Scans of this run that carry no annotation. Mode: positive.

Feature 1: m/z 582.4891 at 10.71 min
strong (>30%): 304.264
medium (5-30%): 159.093 175.088 203.082 221.090 305.267 322.275
weak (<5%): 157.076 158.061 324.292

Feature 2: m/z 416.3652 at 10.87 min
strong (>30%): 151.075 416.365
medium (5-30%): 150.068 152.080 177.090 191.107
weak (<5%): 123.081 164.083 192.111 205.123

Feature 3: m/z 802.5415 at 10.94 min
strong (>30%): 146.983 619.471 743.462 802.536
medium (5-30%): 184.074 597.486 620.479 621.479 744.467 745.472

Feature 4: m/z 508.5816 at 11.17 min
strong (>30%): 508.583
medium (5-30%): 254.248 282.280
weak (<5%): 226.218 255.253 270.314 281.296 283.283 299.308 506.571

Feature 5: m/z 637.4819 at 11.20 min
strong (>30%): 637.479
weak (<5%): 637.371

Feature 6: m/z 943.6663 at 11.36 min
strong (>30%): 943.664
medium (5-30%): 649.441
weak (<5%): 317.209 318.215 335.217 650.445 651.447 667.460 668.462 941.662

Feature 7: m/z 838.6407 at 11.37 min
strong (>30%): 838.639
weak (<5%): 575.487

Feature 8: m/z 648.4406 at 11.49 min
strong (>30%): 648.443
medium (5-30%): 632.426

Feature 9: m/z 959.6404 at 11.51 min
strong (>30%): 959.641
medium (5-30%): 957.665
weak (<5%): 99.080 171.100 175.128 475.285 649.422 765.503 823.549 957.156

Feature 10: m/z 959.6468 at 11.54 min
strong (>30%): 959.643 960.141

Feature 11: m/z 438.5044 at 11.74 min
strong (>30%): 438.503
medium (5-30%): 436.451
weak (<5%): 214.219 214.252 228.232 242.250 270.282 382.381 436.496

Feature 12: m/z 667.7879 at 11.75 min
strong (>30%): 667.789
weak (<5%): 389.266 438.293 447.298 651.426

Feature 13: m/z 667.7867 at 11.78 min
strong (>30%): 667.788
medium (5-30%): 440.207 495.262 496.270 497.271 552.330 553.336 608.397 609.399 664.462

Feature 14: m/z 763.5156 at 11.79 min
strong (>30%): 101.071
medium (5-30%): 102.073 120.967 164.009 599.503 621.487 622.488 719.465 763.508
weak (<5%): 600.508

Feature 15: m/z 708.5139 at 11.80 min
strong (>30%): 495.267 551.329 607.391 608.396 663.455 664.457
medium (5-30%): 496.269 552.332 609.401 665.461

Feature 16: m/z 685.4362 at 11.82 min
strong (>30%): 685.437

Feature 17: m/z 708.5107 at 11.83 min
strong (>30%): 495.268 551.330 552.332 607.392 608.397 663.454 664.459
medium (5-30%): 439.203 496.272 665.466

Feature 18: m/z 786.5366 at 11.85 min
strong (>30%): 124.087 125.084
medium (5-30%): 123.091 184.074 495.269 551.329 607.392 608.392 663.451 784.489

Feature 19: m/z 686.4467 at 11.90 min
strong (>30%): 686.448
medium (5-30%): 219.077 235.074 237.081 317.209
weak (<5%): 175.085 191.083 373.237 475.289 683.438

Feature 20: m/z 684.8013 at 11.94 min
strong (>30%): 417.247 597.391 615.482 616.501 671.115 671.451

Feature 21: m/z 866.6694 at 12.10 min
strong (>30%): 866.670
weak (<5%): 866.511

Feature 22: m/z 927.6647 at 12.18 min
strong (>30%): 927.669
medium (5-30%): 317.208 633.450
weak (<5%): 259.207 318.205 634.458 649.447 650.457 651.447 925.658

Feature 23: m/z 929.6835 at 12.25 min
strong (>30%): 929.685
medium (5-30%): 335.220 651.455 927.673
weak (<5%): 336.217 652.465 925.713 926.652 926.712

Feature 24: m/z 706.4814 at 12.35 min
strong (>30%): 706.150 706.483 706.816
medium (5-30%): 705.469 705.784 706.608

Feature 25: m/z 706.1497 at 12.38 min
strong (>30%): 706.150
medium (5-30%): 561.490 562.502 703.574

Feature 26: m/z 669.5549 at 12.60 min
strong (>30%): 175.087 203.082 221.093 667.409
medium (5-30%): 157.074 159.090 185.069 186.058 204.086 669.553

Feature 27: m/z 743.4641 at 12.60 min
strong (>30%): 148.998 599.504 600.511 617.456 743.458
medium (5-30%): 184.075 351.217 595.474 601.516 618.460

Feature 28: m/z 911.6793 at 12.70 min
strong (>30%): 911.673
medium (5-30%): 317.211 633.446
weak (<5%): 299.206 318.219 617.461 634.446 909.661

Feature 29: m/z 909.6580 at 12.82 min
strong (>30%): 909.660
medium (5-30%): 315.192 631.443
weak (<5%): 316.198 632.433

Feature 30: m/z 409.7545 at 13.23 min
strong (>30%): 317.179 335.189 337.205
medium (5-30%): 125.000 163.015 184.074 319.193 336.193 338.209 355.216

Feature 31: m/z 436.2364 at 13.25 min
strong (>30%): 136.931 154.942 172.953 190.962 228.980 298.984 316.995
medium (5-30%): 210.968 238.964 280.970

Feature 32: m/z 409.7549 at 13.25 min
strong (>30%): 317.178 335.189 337.205
medium (5-30%): 125.001 163.016 184.074 319.194 336.196 338.210 355.216

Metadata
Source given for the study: food metagenome
Instrument: maXis
Study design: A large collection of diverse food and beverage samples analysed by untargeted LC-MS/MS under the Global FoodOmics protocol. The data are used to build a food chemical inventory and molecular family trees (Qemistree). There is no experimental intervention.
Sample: material: black chia seeds
Dataset: GFOP - subsets - Qemistree
Accession: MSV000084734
